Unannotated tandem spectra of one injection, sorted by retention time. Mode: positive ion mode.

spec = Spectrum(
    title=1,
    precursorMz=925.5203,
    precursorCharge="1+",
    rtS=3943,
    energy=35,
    mz=[292.866, 305.108, 715.963, 905.904],
    rel_int=[46, 100, 96, 23]
)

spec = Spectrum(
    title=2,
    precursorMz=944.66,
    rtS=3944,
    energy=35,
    mz=[423.344, 441.302, 581.424, 599.267, 600.350, 605.105, 616.484, 617.108, 635.082, 763.081, 781.064, 797.212, 798.341, 924.884],
    rel_int=[19, 34, 8, 57, 6, 11, 7, 31, 11, 5, 10, 100, 8, 6]
)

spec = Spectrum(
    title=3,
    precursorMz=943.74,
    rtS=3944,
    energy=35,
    mz=[405.260, 423.449, 441.278, 581.381, 599.287, 605.316, 616.377, 617.113, 635.010, 781.162, 797.269],
    rel_int=[6, 33, 36, 10, 62, 14, 4, 34, 11, 11, 100]
)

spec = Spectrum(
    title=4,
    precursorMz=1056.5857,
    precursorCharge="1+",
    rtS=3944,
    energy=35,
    mz=[478.506, 703.361, 940.331, 1038.945],
    rel_int=[37, 35, 89, 100]
)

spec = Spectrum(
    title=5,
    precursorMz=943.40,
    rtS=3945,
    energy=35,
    mz=[797.616],
    rel_int=[100]
)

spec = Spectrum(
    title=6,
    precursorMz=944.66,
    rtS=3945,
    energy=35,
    mz=[423.320, 424.434, 441.283, 442.282, 581.403, 599.289, 600.320, 605.136, 606.259, 617.125, 618.185, 635.129, 636.254, 762.993, 781.189, 782.199, 796.682, 797.288, 798.203, 925.056],
    rel_int=[24, 10, 41, 15, 8, 58, 32, 16, 5, 42, 14, 11, 4, 6, 9, 4, 9, 100, 52, 5]
)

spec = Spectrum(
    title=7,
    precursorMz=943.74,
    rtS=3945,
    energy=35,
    mz=[423.303, 441.336, 458.756, 581.482, 599.387, 605.148, 616.658, 617.287, 634.970, 781.274, 797.192],
    rel_int=[26, 35, 4, 9, 74, 7, 7, 36, 8, 10, 100]
)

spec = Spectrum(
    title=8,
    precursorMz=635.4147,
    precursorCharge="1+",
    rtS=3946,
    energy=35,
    mz=[243.146, 297.049, 481.271, 493.438, 503.591, 560.635, 586.310, 589.614, 599.663, 603.144, 612.655, 617.363, 618.579, 626.093],
    rel_int=[17, 13, 49, 31, 7, 55, 55, 24, 18, 22, 26, 100, 37, 12]
)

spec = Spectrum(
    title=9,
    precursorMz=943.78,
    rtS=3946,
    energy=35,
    mz=[423.272, 441.371, 581.533, 599.383, 605.249, 616.576, 617.226, 634.905, 762.915, 781.179, 797.167, 924.952],
    rel_int=[21, 48, 14, 70, 16, 7, 35, 7, 4, 8, 100, 5]
)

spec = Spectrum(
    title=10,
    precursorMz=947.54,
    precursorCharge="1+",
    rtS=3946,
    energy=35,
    mz=[625.591, 801.621, 929.767],
    rel_int=[38, 85, 100]
)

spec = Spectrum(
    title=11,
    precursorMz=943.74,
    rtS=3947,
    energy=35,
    mz=[423.379, 441.308, 581.480, 599.328, 605.168, 617.008, 635.352, 797.273],
    rel_int=[23, 42, 10, 61, 10, 42, 5, 100]
)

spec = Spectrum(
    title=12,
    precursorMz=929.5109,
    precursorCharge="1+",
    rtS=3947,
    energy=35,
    mz=[435.547],
    rel_int=[100]
)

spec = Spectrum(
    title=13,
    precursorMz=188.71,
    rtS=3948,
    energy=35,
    mz=[84.044, 86.066, 110.095, 118.986, 133.154, 144.891, 153.018, 160.996, 169.904, 170.925, 172.215],
    rel_int=[100, 21, 24, 23, 61, 43, 14, 46, 32, 73, 25]
)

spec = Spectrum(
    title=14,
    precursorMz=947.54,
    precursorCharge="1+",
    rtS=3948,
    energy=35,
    mz=[303.309, 507.275, 545.399, 620.283, 769.392, 798.142, 800.455],
    rel_int=[100, 66, 55, 67, 26, 35, 26]
)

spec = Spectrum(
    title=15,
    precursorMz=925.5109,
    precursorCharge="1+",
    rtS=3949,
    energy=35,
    mz=[279.576, 881.772],
    rel_int=[45, 100]
)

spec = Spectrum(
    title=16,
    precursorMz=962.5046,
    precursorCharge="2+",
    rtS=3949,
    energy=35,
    mz=[816.490, 889.414, 1761.789, 1865.447, 1880.673, 1902.639, 1906.522, 1917.899, 1922.938, 1925.167],
    rel_int=[6, 16, 5, 7, 6, 4, 100, 22, 5, 9]
)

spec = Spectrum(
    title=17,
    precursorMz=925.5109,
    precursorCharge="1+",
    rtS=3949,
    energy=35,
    mz=[655.815, 750.384, 751.821, 763.034],
    rel_int=[28, 70, 37, 100]
)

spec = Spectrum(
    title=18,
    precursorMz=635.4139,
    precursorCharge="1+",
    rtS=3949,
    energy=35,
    mz=[191.160, 468.330, 494.534, 515.368, 545.291, 556.963, 579.456, 603.433, 617.578, 625.892, 627.064],
    rel_int=[5, 20, 38, 4, 25, 50, 19, 11, 100, 17, 15]
)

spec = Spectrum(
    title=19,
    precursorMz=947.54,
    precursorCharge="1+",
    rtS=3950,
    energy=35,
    mz=[266.023, 313.164, 442.355, 445.335, 480.506, 542.504, 606.199, 616.609, 943.522],
    rel_int=[18, 47, 17, 23, 41, 24, 63, 100, 31]
)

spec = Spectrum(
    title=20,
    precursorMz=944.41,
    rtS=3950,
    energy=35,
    mz=[423.354, 440.858, 441.462, 581.353, 599.306, 605.119, 616.432, 617.079, 634.817, 763.037, 781.166, 797.192],
    rel_int=[20, 5, 29, 11, 61, 15, 5, 37, 7, 5, 9, 100]
)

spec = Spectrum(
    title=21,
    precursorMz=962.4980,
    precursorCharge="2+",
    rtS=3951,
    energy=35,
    mz=[570.257, 572.242, 573.485, 633.472, 651.361, 660.287, 720.440, 733.322, 735.462, 797.144, 808.653, 816.320, 817.014, 835.890, 889.580, 981.502, 982.528, 1322.758, 1483.628, 1782.089, 1809.465, 1834.066, 1850.950, 1879.794, 1896.526, 1901.033, 1913.783, 1915.965],
    rel_int=[4, 6, 5, 7, 14, 14, 8, 7, 4, 4, 23, 24, 6, 4, 100, 29, 4, 5, 5, 4, 9, 7, 34, 5, 21, 10, 11, 5]
)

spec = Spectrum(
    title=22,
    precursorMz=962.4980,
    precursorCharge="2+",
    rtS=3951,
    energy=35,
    mz=[285.076, 491.426, 587.496, 651.248, 660.352, 720.460, 733.193, 735.559, 808.645, 816.425, 875.457, 889.487, 981.502, 1744.003, 1777.979, 1798.017, 1802.599, 1818.177, 1866.930, 1871.792, 1884.384, 1886.942, 1896.261, 1898.692, 1906.322, 1907.682, 1916.642, 1921.170],
    rel_int=[4, 17, 14, 12, 20, 6, 9, 5, 8, 22, 5, 74, 9, 4, 7, 5, 6, 5, 4, 4, 19, 19, 100, 78, 7, 8, 30, 4]
)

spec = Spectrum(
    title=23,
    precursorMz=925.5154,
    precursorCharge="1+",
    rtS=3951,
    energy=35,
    mz=[552.133, 619.348, 744.602, 891.047, 908.426],
    rel_int=[32, 72, 92, 84, 100]
)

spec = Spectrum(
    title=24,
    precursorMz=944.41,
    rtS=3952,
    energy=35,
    mz=[423.304, 441.234, 581.427, 599.275, 605.280, 616.615, 617.243, 635.236, 762.895, 781.062, 797.163, 925.314],
    rel_int=[21, 38, 8, 64, 14, 17, 33, 6, 4, 7, 100, 4]
)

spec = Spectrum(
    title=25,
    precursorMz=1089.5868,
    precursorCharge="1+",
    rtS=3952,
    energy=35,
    mz=[995.335],
    rel_int=[100]
)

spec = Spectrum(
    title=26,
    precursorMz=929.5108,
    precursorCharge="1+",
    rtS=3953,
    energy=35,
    mz=[706.812, 880.995, 912.364],
    rel_int=[41, 57, 100]
)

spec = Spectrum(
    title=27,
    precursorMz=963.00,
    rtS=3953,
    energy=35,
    mz=[491.434, 570.331, 651.376, 660.398, 669.508, 735.434, 797.086, 808.445, 816.613, 889.660, 942.997],
    rel_int=[12, 5, 7, 18, 4, 8, 9, 10, 29, 100, 5]
)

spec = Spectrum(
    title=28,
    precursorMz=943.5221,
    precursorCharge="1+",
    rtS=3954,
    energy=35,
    mz=[322.942, 423.181, 441.416, 527.463, 569.391, 581.394, 599.308, 604.858, 617.214, 635.146, 767.275, 779.026, 781.187, 797.196, 888.726, 925.008],
    rel_int=[21, 21, 100, 10, 11, 13, 61, 13, 44, 9, 5, 7, 38, 78, 8, 42]
)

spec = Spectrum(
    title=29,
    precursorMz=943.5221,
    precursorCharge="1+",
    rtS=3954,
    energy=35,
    mz=[277.985, 425.012, 442.139, 496.449, 582.315, 600.385, 601.234, 798.574, 799.481, 873.477],
    rel_int=[100, 74, 14, 59, 86, 38, 24, 81, 69, 20]
)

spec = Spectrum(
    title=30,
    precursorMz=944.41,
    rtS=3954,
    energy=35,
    mz=[405.358, 423.290, 441.218, 581.235, 599.233, 605.180, 616.438, 617.150, 635.096, 763.244, 781.149, 797.214, 924.968],
    rel_int=[4, 26, 33, 7, 59, 8, 5, 34, 8, 5, 6, 100, 5]
)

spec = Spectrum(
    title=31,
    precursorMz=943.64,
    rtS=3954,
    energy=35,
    mz=[351.116, 405.354, 423.138, 441.313, 581.473, 599.309, 604.970, 617.096, 635.241, 781.322, 797.094, 797.904, 803.115, 884.668, 921.328],
    rel_int=[5, 5, 14, 32, 8, 76, 16, 60, 18, 7, 100, 4, 4, 12, 5]
)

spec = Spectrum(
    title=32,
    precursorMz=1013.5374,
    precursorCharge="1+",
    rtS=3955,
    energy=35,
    mz=[809.673],
    rel_int=[100]
)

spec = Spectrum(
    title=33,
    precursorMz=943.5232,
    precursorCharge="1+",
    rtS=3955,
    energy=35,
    mz=[410.136, 441.492, 592.099, 598.412, 599.326, 616.750, 635.354, 797.088, 809.616, 931.668],
    rel_int=[23, 100, 34, 7, 46, 11, 7, 87, 55, 63]
)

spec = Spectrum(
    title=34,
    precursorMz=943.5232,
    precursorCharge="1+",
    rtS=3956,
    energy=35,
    mz=[305.140, 407.051, 423.414, 489.472, 601.297, 630.798, 700.303, 782.190, 799.364, 829.385, 922.769, 927.966],
    rel_int=[71, 43, 43, 15, 10, 52, 57, 31, 100, 26, 21, 25]
)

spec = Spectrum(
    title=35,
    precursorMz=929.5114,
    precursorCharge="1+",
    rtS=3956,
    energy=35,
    mz=[380.322, 458.458, 600.384, 617.500, 864.819, 886.756, 905.222],
    rel_int=[100, 73, 25, 33, 36, 89, 18]
)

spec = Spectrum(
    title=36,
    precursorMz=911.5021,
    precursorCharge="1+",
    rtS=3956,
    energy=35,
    mz=[391.903, 478.949],
    rel_int=[100, 34]
)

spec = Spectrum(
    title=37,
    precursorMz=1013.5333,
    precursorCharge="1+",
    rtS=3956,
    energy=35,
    mz=[377.038, 456.788],
    rel_int=[38, 100]
)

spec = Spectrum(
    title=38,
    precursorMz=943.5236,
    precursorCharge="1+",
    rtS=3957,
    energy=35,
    mz=[423.382, 441.378, 581.446, 599.321, 605.106, 617.025, 635.103, 763.192, 779.072, 781.245, 797.194],
    rel_int=[21, 30, 8, 62, 11, 39, 9, 4, 4, 8, 100]
)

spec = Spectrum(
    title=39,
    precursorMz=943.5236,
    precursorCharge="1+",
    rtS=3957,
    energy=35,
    mz=[366.002, 443.277, 581.905, 617.347, 741.495, 781.197, 797.209, 799.082, 914.435, 924.372],
    rel_int=[20, 41, 35, 13, 52, 44, 19, 91, 43, 100]
)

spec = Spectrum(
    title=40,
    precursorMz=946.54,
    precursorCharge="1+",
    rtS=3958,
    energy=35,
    mz=[425.433, 428.975, 546.617, 601.194, 645.451, 873.367],
    rel_int=[8, 24, 30, 19, 5, 100]
)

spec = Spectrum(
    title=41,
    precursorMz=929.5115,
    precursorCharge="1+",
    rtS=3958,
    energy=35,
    mz=[383.289, 441.038, 580.876, 599.918, 617.023],
    rel_int=[32, 100, 71, 13, 48]
)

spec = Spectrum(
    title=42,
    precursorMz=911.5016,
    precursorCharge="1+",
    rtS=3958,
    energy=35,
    mz=[644.577, 778.145, 867.604, 874.520, 879.683],
    rel_int=[98, 18, 100, 60, 23]
)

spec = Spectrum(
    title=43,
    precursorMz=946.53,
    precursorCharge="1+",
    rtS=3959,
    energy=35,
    mz=[778.347, 803.925, 873.252, 880.860],
    rel_int=[15, 43, 100, 67]
)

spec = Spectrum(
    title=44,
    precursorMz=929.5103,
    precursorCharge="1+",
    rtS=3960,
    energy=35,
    mz=[338.893, 365.135, 425.247, 441.505, 444.702, 581.557, 599.593, 617.152, 796.903, 797.505, 831.629],
    rel_int=[11, 5, 6, 72, 15, 15, 100, 38, 32, 17, 10]
)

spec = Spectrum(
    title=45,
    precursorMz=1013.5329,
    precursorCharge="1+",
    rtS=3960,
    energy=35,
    mz=[393.722, 400.359, 473.456, 548.691, 946.531, 987.036],
    rel_int=[30, 13, 12, 43, 67, 100]
)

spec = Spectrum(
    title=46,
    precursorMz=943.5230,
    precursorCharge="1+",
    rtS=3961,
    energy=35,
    mz=[423.422, 441.354, 581.595, 599.374, 605.114, 616.453, 617.151, 635.249, 763.083, 781.153, 797.177],
    rel_int=[16, 29, 8, 58, 11, 4, 38, 6, 5, 10, 100]
)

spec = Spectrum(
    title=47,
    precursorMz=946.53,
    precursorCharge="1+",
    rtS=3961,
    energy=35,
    mz=[288.008, 443.476, 533.136, 673.324, 712.239, 795.639, 800.482, 866.561, 883.402, 928.793],
    rel_int=[19, 14, 56, 64, 30, 75, 56, 49, 100, 68]
)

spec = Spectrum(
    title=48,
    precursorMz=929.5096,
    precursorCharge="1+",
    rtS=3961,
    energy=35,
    mz=[285.872, 306.903, 441.458, 616.310, 869.318],
    rel_int=[17, 53, 91, 100, 13]
)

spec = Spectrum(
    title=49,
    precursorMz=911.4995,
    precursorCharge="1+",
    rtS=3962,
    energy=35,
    mz=[461.205, 499.266, 739.468, 857.734, 873.861],
    rel_int=[100, 37, 96, 47, 56]
)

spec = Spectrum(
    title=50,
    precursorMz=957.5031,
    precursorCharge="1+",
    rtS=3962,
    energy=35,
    mz=[294.278, 424.490, 442.531, 532.630, 595.760, 781.307, 810.995, 837.552, 871.252, 884.175, 922.886, 939.432],
    rel_int=[8, 4, 23, 27, 15, 22, 8, 14, 11, 100, 27, 10]
)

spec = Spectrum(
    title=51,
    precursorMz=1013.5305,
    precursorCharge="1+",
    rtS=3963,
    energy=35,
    mz=[319.664, 397.296, 721.035],
    rel_int=[100, 26, 25]
)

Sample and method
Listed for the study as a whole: food metagenome, blank sample
MS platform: LTQ-FT (Thermo Fisher Scientific)
This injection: food: Pork hum; organism: food metagenome
Study: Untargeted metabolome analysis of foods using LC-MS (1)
